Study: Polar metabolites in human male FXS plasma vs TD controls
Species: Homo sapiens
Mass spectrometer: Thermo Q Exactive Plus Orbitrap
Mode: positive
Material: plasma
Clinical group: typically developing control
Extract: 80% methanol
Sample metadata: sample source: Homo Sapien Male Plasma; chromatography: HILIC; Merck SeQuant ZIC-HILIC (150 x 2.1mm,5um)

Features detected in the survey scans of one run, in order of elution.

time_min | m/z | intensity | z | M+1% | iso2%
3.26 | 115.050 | 8.4e4 | - | - | -
3.26 | 140.070 | 7.8e4 | - | - | -
3.26 | 142.123 | 6.1e4 | - | - | -
3.26 | 170.092 | 5.8e4 | - | - | -
3.28 | 150.058 | 2.7e5 | - | - | -
3.28 | 148.043 | 1.6e5 | - | - | -
3.28 | 144.065 | 1.5e5 | - | - | -
3.28 | 278.247 | 1.0e5 | - | - | -
3.28 | 223.107 | 9.4e4 | - | - | -
3.28 | 139.098 | 6.6e4 | - | - | -
3.28 | 164.082 | 6.5e4 | - | - | -
3.28 | 103.087 | 6.0e4 | - | - | -
3.31 | 160.097 | 5.3e5 | 1 | 9 | -
3.31 | 304.211 | 3.3e5 | 1 | 17 | -
3.31 | 167.092 | 2.8e5 | - | - | -
3.31 | 258.170 | 1.3e5 | - | - | -
3.31 | 203.139 | 7.8e4 | - | - | -
3.31 | 186.112 | 6.8e4 | - | - | -
3.31 | 402.211 | 6.8e4 | - | - | -
3.31 | 252.048 | 6.3e4 | - | - | -
3.31 | 222.123 | 5.5e4 | - | - | -
3.31 | 159.149 | 5.5e4 | - | - | -
3.31 | 123.079 | 5.0e4 | - | - | -
3.31 | 393.297 | 4.3e4 | - | - | -
3.33 | 84.045 | 2.2e5 | - | - | -
3.33 | 154.097 | 2.1e5 | - | - | -
3.33 | 196.133 | 1.5e5 | - | - | -
3.33 | 170.117 | 1.5e5 | - | - | -
3.33 | 282.119 | 1.2e5 | - | - | -
3.33 | 138.055 | 1.1e5 | - | - | -
3.33 | 220.133 | 1.1e5 | - | - | -
3.33 | 174.076 | 1.0e5 | - | - | -
3.33 | 108.045 | 1.0e5 | - | - | -
3.33 | 177.139 | 9.3e4 | - | - | -
3.33 | 118.082 | 9.0e4 | - | - | -
3.33 | 227.102 | 7.3e4 | - | - | -
3.33 | 188.065 | 7.1e4 | - | - | -
3.33 | 214.107 | 5.3e4 | - | - | -
3.33 | 731.605 | 4.9e4 | - | - | -
3.33 | 171.117 | 4.3e4 | - | - | -
